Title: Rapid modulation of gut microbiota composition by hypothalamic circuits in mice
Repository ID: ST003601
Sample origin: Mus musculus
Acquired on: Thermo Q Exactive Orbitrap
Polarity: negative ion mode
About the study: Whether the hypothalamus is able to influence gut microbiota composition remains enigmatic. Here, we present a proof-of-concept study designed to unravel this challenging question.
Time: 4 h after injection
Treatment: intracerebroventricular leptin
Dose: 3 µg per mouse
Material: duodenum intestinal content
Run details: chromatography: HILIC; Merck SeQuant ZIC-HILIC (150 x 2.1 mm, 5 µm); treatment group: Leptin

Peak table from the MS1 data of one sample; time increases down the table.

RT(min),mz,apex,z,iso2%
20.09,450.2857,3.8e4,-,-
20.14,74.0249,5.1e4,-,-
20.14,238.9320,3.7e4,-,-
20.14,155.8753,2.6e4,-,-
20.19,91.0274,4.5e5,-,-
20.19,780.2023,2.6e4,-,-
20.25,189.9325,9.2e4,-,-
20.25,213.8838,8.1e4,-,-
20.25,187.0986,5.5e4,-,-
20.25,84.9437,3.8e4,-,-
20.25,187.0731,2.8e4,-,-
20.30,146.9731,6.0e4,-,-
20.36,181.9185,8.6e4,-,-
20.36,141.0319,6.1e4,-,-
20.41,191.9472,5.2e5,-,-
20.41,225.9271,3.0e5,-,-
20.41,164.9284,2.1e5,-,-
20.41,218.9828,2.0e5,-,-
20.41,146.9625,1.7e5,-,-
20.41,310.9312,1.1e5,-,-
20.41,321.9043,9.6e4,-,-
20.41,286.9698,9.0e4,-,-
20.41,372.9017,8.5e4,-,-
20.41,235.9728,8.2e4,-,-
20.41,276.9238,7.2e4,-,-
20.41,348.9405,5.1e4,-,-
20.41,235.9265,4.0e4,-,-
20.41,303.9598,3.8e4,-,-
20.46,242.9436,3.7e5,-,-
20.46,375.2756,8.6e4,-,-
20.46,320.8866,7.0e4,-,-
20.46,327.9212,6.9e4,-,-
20.46,166.9255,6.0e4,-,-
20.46,188.9726,5.9e4,-,-
20.46,185.0575,3.9e4,-,-
20.46,128.8794,3.6e4,-,-
20.52,68.9958,3.1e5,-,-
20.52,304.9140,1.6e5,-,-
20.52,132.0680,5.2e4,-,-
20.52,144.0466,4.5e4,-,-
20.52,389.8917,3.5e4,-,-
20.52,142.9830,3.3e4,-,-
20.57,94.0122,7.2e4,-,-
20.57,178.9500,5.3e4,-,-
20.57,114.0208,3.4e4,-,-
20.63,208.9370,2.2e5,-,-
20.63,91.0975,5.0e4,-,-
20.63,151.0624,4.2e4,-,-
20.63,295.2279,3.9e4,-,-
20.63,152.9972,3.9e4,-,-
20.63,155.0474,3.4e4,-,-
20.63,208.9541,3.3e4,-,-
20.63,62.9854,3.2e4,-,-
20.68,259.9335,1.8e5,-,-
20.68,236.9537,4.0e4,-,-
20.73,283.2644,3.3e4,-,-
20.73,199.1096,2.8e4,-,-
20.84,91.0276,4.2e5,-,-
20.84,400.2793,3.9e4,-,-
20.84,69.0095,3.2e4,-,-
20.89,198.9083,4.5e4,-,-
20.89,84.9437,3.8e4,-,-
20.89,327.0950,3.7e4,-,-
20.89,178.9783,3.0e4,-,-
21.00,90.9933,2.0e5,-,-
21.00,91.0156,1.3e5,-,-
21.00,137.0468,5.8e4,-,-
21.00,249.9049,4.5e4,-,-
21.00,190.0551,3.6e4,-,-
21.00,185.8461,2.6e4,-,-
21.00,221.9036,2.6e4,-,-
21.06,326.9038,7.6e4,-,-
21.11,112.0417,4.4e4,-,-
21.11,82.9467,3.7e4,-,-
21.11,206.9226,2.4e4,-,-
21.16,154.0635,3.9e4,-,-
21.16,183.0047,3.2e4,-,-
21.22,170.8344,3.2e4,-,-
21.27,91.0285,2.6e5,-,-
21.38,90.9812,4.6e5,-,-
21.38,229.0058,7.1e4,-,-
21.38,183.8492,5.7e4,-,-
21.38,124.0416,5.1e4,-,-
21.38,179.0574,4.4e4,-,-
21.38,114.9911,4.0e4,-,-
21.38,226.9098,3.6e4,-,-
21.43,228.9991,1.6e5,-,-
21.43,182.9971,8.8e4,-,-
21.43,259.8158,5.3e4,-,-
21.43,96.0100,4.6e4,-,-
21.43,185.0576,4.4e4,-,-
21.43,132.0680,4.3e4,-,-
21.49,68.9958,3.0e5,-,-
21.49,182.8974,3.1e4,-,-
21.54,159.9664,3.8e4,-,-
21.54,170.8853,2.9e4,-,-
21.60,91.0152,1.3e5,-,-
21.60,126.0210,5.2e4,-,-
21.60,199.1097,3.3e4,-,-
21.60,265.8772,3.0e4,-,-
21.65,450.2860,3.5e4,-,-
21.65,216.8839,3.1e4,-,-
21.70,75.0090,4.9e5,-,-
21.70,192.0675,6.6e4,-,-
21.70,140.0366,6.1e4,-,-
21.70,126.8822,5.8e4,-,-
21.70,82.9467,5.0e4,-,-
21.70,271.2278,2.7e4,-,-
21.76,113.0258,4.3e4,-,-
21.76,243.0622,4.2e4,-,-
21.76,174.0418,4.1e4,-,-
21.76,192.0344,4.0e4,-,-
21.76,141.0319,3.4e4,-,-
21.81,182.9978,1.0e5,-,-
21.81,146.9733,6.7e4,-,-
21.81,144.9930,4.3e4,-,-
21.81,115.0162,3.8e4,-,-
21.87,91.0274,4.6e5,-,-
21.87,175.0258,3.9e4,-,-
21.87,248.8871,3.1e4,-,-
21.92,124.9852,6.6e4,-,-
21.92,92.9287,5.5e4,-,-
21.92,187.0986,4.7e4,-,-
21.92,146.9246,4.4e4,-,-
21.92,218.8767,3.8e4,-,-
21.92,302.9424,3.6e4,-,-
21.92,138.8614,2.8e4,-,-
21.97,186.8649,3.5e4,-,-
22.02,188.9339,5.2e4,-,-
22.02,114.9912,4.6e4,-,-
22.02,213.9114,4.1e4,-,-
22.02,88.0046,3.8e4,-,-
22.08,178.9215,5.1e4,-,-
22.08,178.9782,5.0e4,-,-
22.08,191.8629,4.1e4,-,-
22.08,148.9812,3.3e4,-,-
22.13,292.9868,4.9e4,-,-
22.13,260.9162,3.7e4,-,-
22.13,304.2362,3.6e4,-,-
22.19,403.3068,8.6e4,-,-
22.19,199.8876,5.8e4,-,-
22.19,216.8848,4.2e4,-,-
22.19,195.9066,3.8e4,-,-
22.19,241.9899,3.7e4,-,-
22.24,157.0129,3.3e5,-,-
22.24,182.9805,8.5e4,-,-
22.24,91.9911,7.3e4,-,-
22.24,327.0947,3.0e4,-,-
22.24,192.0346,2.8e4,-,-
22.29,91.0269,3.4e5,-,-
22.29,68.9958,3.3e5,-,-
22.29,174.0029,3.1e5,-,-
22.29,180.9007,1.1e5,-,-
22.29,188.9502,7.1e4,-,-
22.29,113.0564,5.7e4,-,-
22.29,94.9726,5.1e4,-,-
22.29,217.8781,3.5e4,-,-
22.29,177.0414,3.5e4,-,-
22.35,90.9810,4.8e5,-,-
22.35,467.3018,4.8e4,-,-
22.35,112.0417,4.6e4,-,-
22.40,68.9953,2.6e5,-,-
22.40,258.9157,1.1e5,-,-
22.40,187.8531,5.6e4,-,-
22.40,199.8508,4.2e4,-,-
22.40,214.9541,3.6e4,-,-
22.45,170.8343,1.3e5,-,-
22.45,172.8313,8.0e4,-,-
22.45,229.0057,6.8e4,-,-
22.45,118.0241,5.2e4,-,-
22.45,343.8941,5.0e4,-,-
22.51,168.8373,1.1e5,-,-
22.51,195.8559,6.8e4,-,-
22.51,124.8924,6.3e4,-,-
22.51,213.9174,4.8e4,-,-
22.51,214.8917,2.8e4,-,-
22.56,68.9958,2.9e5,-,-
22.56,197.8530,8.3e4,-,-
22.56,74.0249,4.3e4,-,-
22.56,400.2789,3.9e4,-,-
22.61,327.2333,6.0e4,-,-
22.61,227.1407,3.2e4,-,-
22.61,286.9697,2.7e4,-,-
22.67,190.9293,5.8e5,-,-
22.67,130.0885,9.5e4,-,-
22.67,240.9112,5.9e4,-,-
22.67,164.9581,5.3e4,-,-
22.67,69.0095,4.7e4,-,-
22.67,116.9086,4.6e4,-,-
22.67,147.0311,4.1e4,-,-
22.67,226.9096,4.0e4,-,-
22.67,159.0675,3.4e4,-,-
22.67,195.9066,2.9e4,-,-
22.72,128.8794,4.7e4,-,-
22.72,241.9164,4.3e4,-,-
22.72,182.8975,3.7e4,-,-
22.72,170.8849,3.4e4,-,-
22.77,91.0267,2.9e5,-,-
22.77,197.9638,1.7e5,-,-
22.77,160.0627,3.4e4,-,-
22.77,169.0630,3.0e4,-,-
22.83,187.8731,4.5e4,-,-
22.83,216.8851,3.5e4,-,-
22.88,91.0976,5.0e4,-,-
22.88,155.8755,3.8e4,-,-
22.88,165.8376,2.8e4,-,-
22.93,91.0276,4.5e5,-,-
22.93,238.9321,5.1e4,-,-
22.99,92.9287,7.2e4,-,-
22.99,243.0099,3.3e4,-,-
22.99,248.8871,2.8e4,-,-
23.04,232.9322,3.4e4,-,-
23.04,333.9380,2.6e4,-,-
23.15,68.9958,3.1e5,-,-
23.15,226.0655,7.1e4,-,-
23.15,135.9222,6.1e4,-,-
23.15,142.9830,5.1e4,-,-
23.15,315.8335,4.1e4,-,-
23.15,400.2791,3.6e4,-,-
23.20,186.8651,3.9e4,-,-
23.25,144.9930,4.6e4,-,-
23.25,173.9665,4.5e4,-,-
23.25,143.0363,2.9e4,-,-
23.31,182.9807,7.2e4,-,-
23.31,178.9783,3.8e4,-,-
23.31,450.2861,3.7e4,-,-
23.31,115.0161,3.3e4,-,-
23.31,130.9935,3.3e4,-,-
23.36,187.9352,3.9e4,-,-
23.36,177.9066,3.1e4,-,-
23.41,180.9740,1.8e5,-,-
23.41,228.9828,6.9e4,-,-
23.41,90.9885,6.9e4,-,-
23.41,296.9817,4.7e4,-,-
23.41,187.0986,4.4e4,-,-
23.41,62.9854,4.3e4,-,-
23.41,185.0575,4.0e4,-,-
23.41,401.2911,3.8e4,-,-
23.41,214.9542,3.8e4,-,-
23.41,165.0568,3.2e4,-,-
23.47,92.0351,8.1e4,-,-
23.47,185.0939,6.6e4,-,-
23.47,123.0628,4.8e4,-,-
23.47,259.9336,3.5e4,-,-
23.47,160.0627,3.2e4,-,-
23.52,184.0735,3.2e4,-,-
23.58,122.0261,1.3e5,-,-
23.58,246.9877,7.8e4,-,-
23.58,91.0215,7.3e4,-,-
23.58,224.9998,6.4e4,-,-
23.58,115.0414,6.3e4,-,-
23.58,141.0319,4.6e4,-,-
23.58,144.9246,4.1e4,-,-
23.58,185.0132,3.4e4,-,-
23.58,255.9221,3.2e4,-,-
23.63,131.0475,6.2e4,-,-
23.63,114.0208,3.8e4,-,-
23.68,156.0677,6.1e4,-,-
23.68,295.2280,5.0e4,-,-
23.74,90.9932,1.5e5,-,-
23.74,182.9972,9.1e4,-,-
23.74,126.0210,5.3e4,-,-
23.79,119.0361,4.6e4,-,-
23.79,195.8560,4.0e4,-,-
23.79,118.0241,3.6e4,-,-
23.79,328.9040,3.4e4,-,-
23.84,245.8948,6.2e5,-,-
23.84,68.9958,3.0e5,-,-
23.84,226.9097,1.4e5,-,-
23.84,247.8925,1.1e5,-,-
23.84,211.9143,9.2e4,-,-
23.84,277.9065,5.1e4,-,-
23.84,163.9148,3.0e4,-,-
23.90,192.9295,3.4e5,-,-
23.90,148.9402,5.1e4,-,-
23.90,148.9198,4.9e4,-,-
23.95,209.9197,1.3e5,-,-
23.95,107.9951,7.6e4,-,-
23.95,249.8919,3.5e4,-,-
23.95,136.0296,3.2e4,-,-
24.00,194.9250,1.6e5,-,-
24.00,146.9246,1.6e5,-,-
24.00,180.0675,6.2e4,-,-
24.00,124.0416,5.2e4,-,-
24.00,467.3019,3.9e4,-,-
24.00,245.9029,3.9e4,-,-
24.06,190.9503,4.5e4,-,-
24.11,90.9824,2.2e5,-,-
24.17,90.9941,1.3e5,-,-
24.17,260.9160,9.2e4,-,-
24.17,146.9732,7.0e4,-,-
24.17,113.0257,5.5e4,-,-
24.17,130.9935,5.4e4,-,-
24.17,159.9663,5.0e4,-,-
24.17,173.0577,3.8e4,-,-
24.17,187.9352,3.0e4,-,-
24.22,90.9808,4.4e5,-,-
24.22,182.9973,9.9e4,-,-
24.22,265.8772,3.1e4,-,-
24.27,136.8958,4.3e4,-,-
24.27,141.0318,2.8e4,-,-
24.33,103.0410,1.3e5,-,-
24.33,453.2858,5.7e4,-,-
24.33,270.9351,4.4e4,-,-
24.33,114.9911,4.4e4,-,-
24.38,325.2387,2.9e4,-,-
24.38,143.0362,2.7e4,-,-
24.43,128.8793,3.9e4,-,-
24.43,178.9782,3.8e4,-,-
24.43,172.0625,2.4e4,-,-
24.49,112.0418,4.8e4,-,-
24.54,91.0277,4.4e5,-,-
24.54,228.9048,7.0e4,-,-
24.54,132.0679,5.2e4,-,-
24.54,151.0624,3.1e4,-,-
24.54,160.8981,3.0e4,-,-
24.54,227.1410,2.4e4,-,-
24.59,229.0053,8.1e4,-,-
24.59,137.0468,6.9e4,-,-
24.59,401.2918,4.0e4,-,-
24.65,74.0249,3.3e4,-,-
24.70,90.9817,4.0e5,-,-
24.70,91.0122,1.3e5,-,-
24.70,182.9972,1.2e5,-,-
24.70,94.9260,5.3e4,-,-
24.70,159.0675,5.1e4,-,-
24.70,84.9913,3.6e4,-,-
24.75,88.0046,5.6e4,-,-
24.75,123.0628,5.3e4,-,-
24.75,400.2791,3.6e4,-,-
24.75,192.0343,3.4e4,-,-
24.75,145.0883,3.3e4,-,-
24.81,243.0623,3.9e4,-,-
24.81,155.8754,3.7e4,-,-
24.86,214.9543,4.6e4,-,-
24.86,94.9726,3.9e4,-,-
24.86,242.8998,2.6e4,-,-
24.91,91.0282,4.2e5,-,-
24.91,68.9958,3.5e5,-,-
24.91,199.8057,4.4e4,-,-
24.91,243.0097,3.7e4,-,-
24.97,146.9398,2.0e5,-,-
24.97,209.9496,1.6e5,-,-
25.02,228.9992,1.8e5,-,-
25.02,270.9354,2.4e4,-,-
25.07,275.9059,8.0e4,-,-
25.07,147.0311,5.0e4,-,-
25.07,173.0576,4.5e4,-,-
25.07,131.0475,3.4e4,-,-
25.13,213.8840,1.9e5,-,-
25.13,240.9024,1.7e5,-,-
25.13,184.9029,3.0e4,-,-
25.18,224.9091,1.5e5,-,-
25.18,187.8530,8.4e4,-,-
25.18,157.8845,8.4e4,-,-
25.18,185.0575,4.3e4,-,-
25.23,207.9192,2.0e5,-,-
25.23,213.9173,7.7e4,-,-
25.23,265.9505,6.6e4,-,-
25.23,207.8376,2.7e4,-,-
25.29,92.9755,1.4e5,-,-
25.29,91.0187,9.0e4,-,-
25.29,188.9339,5.6e4,-,-
25.29,134.0010,3.4e4,-,-
25.29,232.9318,3.2e4,-,-
25.34,222.8304,3.6e4,-,-
25.45,145.8633,4.5e4,-,-
25.45,269.0880,3.9e4,-,-
25.50,212.8853,4.4e5,-,-
25.50,186.8984,4.2e5,-,-
25.50,190.8595,2.0e5,-,-
25.50,215.8812,2.0e5,-,-
25.50,170.8343,1.7e5,-,-
25.50,197.8528,1.3e5,-,-
25.50,124.8924,1.1e5,-,-
25.50,189.8707,4.4e4,-,-
25.50,130.9935,3.9e4,-,-
25.55,248.9605,9.7e4,-,-
25.55,210.8679,6.7e4,-,-
25.55,191.8630,5.8e4,-,-
25.55,188.8587,4.7e4,-,-
25.55,192.0343,4.6e4,-,-
25.55,192.8563,4.2e4,-,-
25.55,182.9228,3.6e4,-,-
25.55,145.0882,2.9e4,-,-
25.55,160.0448,2.9e4,-,-
25.55,125.8740,2.4e4,-,-
25.61,68.9958,4.1e5,-,-
25.61,90.9818,3.6e5,-,-
25.61,91.0283,2.1e5,-,-
25.61,91.9908,7.6e4,-,-
25.61,201.1251,6.0e4,-,-
25.61,172.9424,3.3e4,-,-
25.66,91.0284,3.3e5,-,-
25.66,174.8295,5.2e4,-,-
25.72,188.8956,1.4e5,-,-
25.72,217.8781,5.8e4,-,-
25.72,82.9466,5.3e4,-,-
25.72,84.0097,3.7e4,-,-
25.72,265.9115,3.0e4,-,-
